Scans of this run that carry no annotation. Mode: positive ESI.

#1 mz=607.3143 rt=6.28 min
607.3143	999
563.2880	779
381.1212	352
425.1469	288
249.0418	228
337.0950	197
227.2006	194
205.0159	193
564.2915	191
293.0684	185
179.0004	84
605.3205	80
565.2896	76
426.1501	59
561.2930	57
382.1244	54
275.0576	37
319.0841	35
222.0189	34
383.1204	33
223.0253	32
338.0980	30
328.1725	27
231.0311	27
519.2629	27
228.2049	27

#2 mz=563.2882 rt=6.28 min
563.2881	999
381.1208	378
337.0948	225
227.2013	168
249.0424	167
293.0674	129
205.0154	128
382.1240	76
179.0006	72
561.2946	69
306.1599	43
338.0964	38
519.2622	35
275.0583	32
250.0452	26
379.1234	24
160.9888	24
294.0714	23
223.0277	21
228.2032	19
521.2610	19
339.0982	19
305.1631	18
335.1009	18
383.1267	18
363.1082	17
319.0860	16
295.0728	16
475.2365	14
203.0191	13
520.2608	13
222.0211	13
247.0441	12
231.0316	12

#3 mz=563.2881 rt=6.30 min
563.2883	999
381.1203	395
337.0944	188
249.0423	155
293.0682	155
227.2005	144
205.0156	137
561.2958	89
179.0013	68
382.1223	53
519.2592	49
275.0571	38
338.0970	37
379.1244	30
250.0428	24
223.0258	24
339.0958	22
520.2607	20
363.1130	19
521.2615	18
383.1205	17
202.9978	17
561.3989	16
247.0486	16
222.0157	16
228.2061	16
335.0999	16
295.0710	16
207.0152	15
231.0308	14
176.9836	14
206.0172	13
306.1653	13

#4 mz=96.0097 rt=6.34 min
87.0047	999
96.0096	833
92.9996	121
86.0060	112
90.9478	95
88.0057	55
77.9972	52
94.0121	51
86.9694	39

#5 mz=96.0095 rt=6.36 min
87.0045	999
96.0101	775
86.0055	110
77.9996	60
90.9464	41
82.9540	39

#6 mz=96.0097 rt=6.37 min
96.0096	999
87.0039	762
86.0083	81
94.0121	76
88.9553	69

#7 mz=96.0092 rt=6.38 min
96.0095	999
87.0043	924
92.9908	124
86.0085	104
93.9235	94
87.1133	53
90.9489	49
88.9542	39

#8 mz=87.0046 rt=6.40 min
87.0046	999
77.9978	38
82.9720	9

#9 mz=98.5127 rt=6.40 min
96.0096	999
87.0046	868
90.9465	103
97.0096	90
86.0062	49
95.0115	47
77.9982	36
88.0065	31

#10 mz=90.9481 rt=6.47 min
87.0045	999
88.0046	469
89.0024	125
90.9478	125
77.9982	47
74.9364	37

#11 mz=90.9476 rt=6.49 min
88.0050	999
87.0045	937
89.0009	218
90.9464	116
77.9999	85
79.0007	78
81.9389	46

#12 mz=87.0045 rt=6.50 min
87.0042	999
77.9994	63
77.0012	24
77.0242	6
82.9968	6

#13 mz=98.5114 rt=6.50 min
96.0093	999
87.0047	881
90.9476	101
97.0097	98
77.9989	63
95.0131	38

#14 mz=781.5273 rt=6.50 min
781.5282	999
777.5798	66
779.4272	35
778.5918	30
282.8799	27
89.0594	24
336.8015	22
778.5139	20
133.0872	20
779.5743	17
538.7229	15
464.7106	15
264.8696	14
705.8558	14
600.2697	13
697.3439	13
377.2184	13
725.3001	13
778.9816	12
249.0410	12
608.1928	12
164.1121	12
134.0855	11
245.1861	11
242.2874	11
105.0749	11
177.1122	11
460.1752	11
748.3346	11
305.2485	10
86.0976	10
580.7382	10
632.2889	10
679.3480	10
175.1010	10
779.5215	10

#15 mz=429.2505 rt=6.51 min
429.2513	999
345.1561	228
249.0475	158
248.1141	151
160.0447	143
204.0741	123
227.0929	123
254.8853	117
345.6609	106
147.0373	96
148.0365	89
184.0600	86
278.1248	82
183.0565	79
89.0611	76
308.1380	75
401.8988	71
226.8890	68
287.1350	65
425.8785	65
138.0337	64
297.0766	64
417.0377	61
280.8910	57
338.6517	57
425.1422	55
121.0799	54
288.1330	54
357.2103	54
402.0429	54
308.1139	52
355.2140	52
199.1460	49
266.8495	49
323.6584	49
380.3605	49

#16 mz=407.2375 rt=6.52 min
407.2361	999
354.8117	382
336.7996	319
323.1425	317
182.0621	286
356.8145	256
308.8076	197
318.7926	189
204.0774	175
337.0901	150
246.8097	140
174.9653	132
260.1070	132
147.0352	124
216.9183	120
282.8818	116
326.8208	112
257.0996	110
302.8183	97
381.7954	97
217.0403	91
235.0904	91
159.1154	89
355.8051	89
215.8931	85
201.8698	83
270.1107	83
192.0098	81
335.2735	81
293.0724	79
294.8058	77
312.9728	75
214.9397	73
342.9549	73
314.8246	71
316.8304	71

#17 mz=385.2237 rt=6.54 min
385.2244	999
205.1916	343
147.0402	316
381.1183	257
301.1369	239
160.0485	217
249.0422	205
254.8844	180
205.0148	175
138.0321	160
207.0119	153
293.0710	128
322.9148	128
251.0389	126
337.0935	126
176.9899	123
377.0879	121
221.1145	118
161.0489	113
291.8897	113
271.9088	111
371.2904	106
204.0694	101
382.8522	99
383.1917	99
146.0404	96
158.0876	96
303.1230	96
226.0815	94
383.3376	94
171.1385	86
182.0527	86
302.1277	86
307.8498	86
148.0287	84
226.8857	84

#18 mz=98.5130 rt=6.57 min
96.0093	999
87.0045	986
90.9473	155
97.0105	152
77.9979	53
88.0044	52
95.0118	48

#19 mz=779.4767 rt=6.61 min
779.4763	999
227.1994	70
775.5229	61
777.4988	28
776.5230	28
228.2041	26
776.4949	20
282.8851	14
579.2966	14
229.2034	13
337.0927	12
190.8706	11
336.7988	11
205.1104	10
287.1939	10
208.8815	9
318.7950	9
753.4451	9
760.6179	9
135.0816	8
777.8148	8
669.8043	7
306.9047	7
608.4984	7
666.7650	7
249.0441	7
354.8224	7
651.4705	7
731.6390	7
713.6652	7
732.0206	7
736.1035	7
178.9972	7
402.2240	7
561.9745	6
739.9567	6

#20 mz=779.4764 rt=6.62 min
779.4755	999
775.5182	75
227.2011	72
228.2040	61
777.4717	48
776.5063	42
133.0844	31
282.8780	23
776.4432	21
221.1370	19
89.0589	18
205.1140	17
336.8183	16
723.4283	16
601.7549	15
591.8190	14
535.9142	14
691.4177	13
741.4100	13
354.7708	12
315.7074	12
432.7173	12
464.7512	12
528.2503	12
564.1862	12
769.5831	12
119.0864	11
207.0153	11
466.9062	11
601.7872	11
736.9468	11
743.8301	11
464.9891	11
680.3425	11
750.2469	11
603.7739	11

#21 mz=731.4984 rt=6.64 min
227.2008	999
731.4993	310
228.2031	142
282.8870	40
89.0584	33

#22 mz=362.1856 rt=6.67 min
227.2010	999
362.1847	670
293.0659	173
205.0163	150
337.0944	149
249.0417	147
228.2080	143
160.0457	127
319.0807	125
83.0844	110
271.0982	106
195.1231	105
183.1721	102
251.1272	97
354.8263	73
148.0379	68
275.0602	68
116.9637	67
161.1309	64
181.0051	64
81.0684	59
208.8861	59
150.9871	58
352.8194	56
93.0712	55
337.8058	55
109.1023	54
273.1421	54
125.0251	52
127.0118	52
207.0511	52
151.0474	51
295.1587	50
160.9909	49
156.0439	47
253.1320	47

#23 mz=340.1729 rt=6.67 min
227.2023	999
340.1726	526
293.0667	253
273.1431	245
205.0129	195
337.0938	185
249.0373	159
275.0566	155
249.0873	142
319.0829	138
178.9980	135
205.0625	126
183.1735	123
228.2066	101
317.1730	84
251.1265	83
116.9620	81
296.1504	73
150.9695	68
203.0223	61
83.0842	60
297.1232	59
204.0686	52
234.0467	47
276.1270	47
160.9918	46
301.1584	46
212.9877	45
235.0893	45
250.0420	44
271.0674	44
294.0758	44
338.2947	43
227.0813	41
132.8386	40
159.0481	40

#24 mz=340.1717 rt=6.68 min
227.2010	999
340.1722	476
293.0668	193
249.0430	141
228.2023	135
337.0955	131
205.0164	124
183.1753	104
178.9990	73
207.0172	67
249.0917	64
252.1207	61
296.1446	61
183.0586	55
273.1414	51
298.1432	50
319.0894	49
149.0363	48
251.1294	46
147.0385	44
206.0643	43
138.0446	42
274.1383	41
182.0634	39
250.0853	39
253.1442	37
275.0586	37
221.0355	37
251.0446	37
295.0711	37
250.0450	36
302.3593	36
81.0698	35
160.0429	34
205.0586	34
295.3436	34

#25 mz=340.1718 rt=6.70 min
227.2009	999
340.1714	880
273.1464	278
228.2049	243
249.0427	215
205.0158	188
337.0949	144
179.0009	138
296.1422	133
131.9780	93
294.8766	85
250.0941	82
293.0629	75
181.0017	68
313.1402	65
319.0811	65
147.0388	64
207.0154	62
231.0260	61
201.9945	59
274.1495	59
139.0343	53
191.0615	52
226.8507	52
222.0220	51
204.0757	49
248.8841	48
281.1296	48
297.1191	47
318.6643	47
249.0915	45
274.0183	44
297.1517	44
152.1099	43

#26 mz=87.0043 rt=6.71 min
87.0046	999
77.9995	82

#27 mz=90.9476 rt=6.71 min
87.0041	999
88.0040	341
89.0014	176
90.9489	114
77.9996	95
79.9963	68
79.0010	43
82.9979	34
84.9995	33

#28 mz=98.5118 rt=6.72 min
96.0094	999
87.0042	809
97.0100	66
90.9478	36

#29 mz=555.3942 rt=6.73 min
227.2006	999
228.2035	172
555.3933	141
255.2307	70
509.3699	36

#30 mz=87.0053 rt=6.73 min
86.0074	999
87.0024	946

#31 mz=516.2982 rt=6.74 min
255.2326	999
147.0380	159
249.0391	153
256.2329	128
160.0462	126
513.2046	104
205.0151	92
138.0306	90
337.0920	89
181.0007	86
160.9903	77
425.1494	77
257.1102	77
95.0839	69
182.0569	69
223.0220	67
235.0928	66
381.1223	63
293.0646	60
469.1695	59
240.9110	49
394.1698	45
470.1825	45
411.1996	44
227.2068	41
250.0488	41
363.1119	41
513.3481	41
514.1923	41
514.2756	40
279.0991	38
295.0680	38
511.1909	38
221.1391	37
307.0758	37

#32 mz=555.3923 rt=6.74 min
227.2008	999
228.2031	149
555.3954	127
255.2321	50
509.3729	42

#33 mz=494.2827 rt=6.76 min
494.2837	999
255.2323	590
227.1999	440
205.0161	143
249.0432	132
256.2349	104
147.0365	104
160.0459	84
381.1203	76
228.2066	70
182.0610	68
469.1720	64
138.0321	63
211.2067	61
235.0870	56
204.0712	56
375.2475	55
178.9996	52
222.0182	40
133.0844	39
435.2664	38
95.0846	32
183.0603	31
293.0692	31
203.0229	29
207.0155	28
251.0415	27
160.9885	26
337.0938	25
146.0413	24
161.0473	24
425.1392	24
109.1019	23
257.1019	23
338.0975	23
135.1170	23

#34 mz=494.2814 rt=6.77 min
494.2816	999
255.2314	641
227.2010	466
256.2365	135
205.0157	112
147.0397	107
182.0582	85
293.0707	81
204.0733	79
207.0153	73
249.0421	68
160.0467	60
95.0858	51
228.2054	49
148.0396	48
337.0941	44
381.1235	43
223.0254	40
251.0440	40
435.2716	39
138.0320	36
389.1786	35
211.2062	34
235.0917	31
425.1534	31
222.0185	29
248.0972	29
248.0313	28
275.0599	27
339.0973	27
231.0327	27
471.1654	26
85.0994	24
87.0439	24
426.1525	24
469.1718	22

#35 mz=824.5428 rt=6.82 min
824.5431	999
595.3307	23
820.5925	21
255.2329	21
256.2346	16

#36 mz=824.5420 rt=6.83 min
824.5432	999
255.2319	27
595.3313	24
820.5871	21
256.2363	13

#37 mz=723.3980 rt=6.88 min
723.3973	999
679.3726	897
680.3755	263
469.1736	239
513.1991	205
249.0417	185
205.0157	165
425.1470	148
681.3728	142
293.0689	128
381.1202	111
255.2319	110
337.0954	100
721.4039	90
470.1756	70
178.9996	60
677.3772	53
514.1995	40
471.1707	38
635.3494	35
275.0573	32
319.0850	32
407.1376	31
248.0350	30
426.1466	28

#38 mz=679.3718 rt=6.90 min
679.3712	999
635.3471	721
425.1477	275
636.3492	237
469.1732	211
249.0421	203
381.1216	178
205.0162	169
337.0956	137
255.2326	134
293.0685	125
637.3448	102
677.3756	83
275.0576	62
633.3488	61
179.0010	59
470.1758	55
426.1483	51
427.1492	45
363.1118	39
248.0344	38
319.0836	37
222.0183	33
207.0182	31
223.0247	27
338.0987	27
382.1223	26
591.3181	23
423.1507	23
247.0449	22
250.0446	22

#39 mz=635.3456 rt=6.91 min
635.3464	999
591.3193	349
425.1467	305
381.1208	275
249.0414	209
337.0938	174
205.0151	148
293.0678	144
255.2327	143
592.3222	127
179.0001	81
633.3530	79
426.1495	79
593.3206	60
275.0580	50
382.1266	37
338.0952	31
160.9914	28
379.1215	28
319.0839	28
339.0953	28
423.1525	27
223.0275	25
256.2348	24
383.1220	23
294.0696	22
247.0460	21
231.0313	19
589.3245	19
204.0056	18
250.0432	17
342.1896	17
116.9651	17
203.0017	17
590.3329	17
222.0173	16

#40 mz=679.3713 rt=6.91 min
635.3461	999
679.3702	638
636.3484	351
425.1465	285
249.0425	220
637.3469	172
205.0157	171
469.1741	161
381.1196	159
337.0942	142
255.2325	115
293.0681	113
633.3484	62
426.1511	58
427.1461	42
591.3199	40
275.0569	39
423.1515	38
178.9995	36
677.3701	33
319.0874	32
207.0154	32
470.1755	31

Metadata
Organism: Homo sapiens
MS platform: maXis
Study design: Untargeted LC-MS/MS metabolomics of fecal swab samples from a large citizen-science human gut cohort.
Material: feces
Extract: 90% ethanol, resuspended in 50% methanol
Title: AmericanGut3K dataset
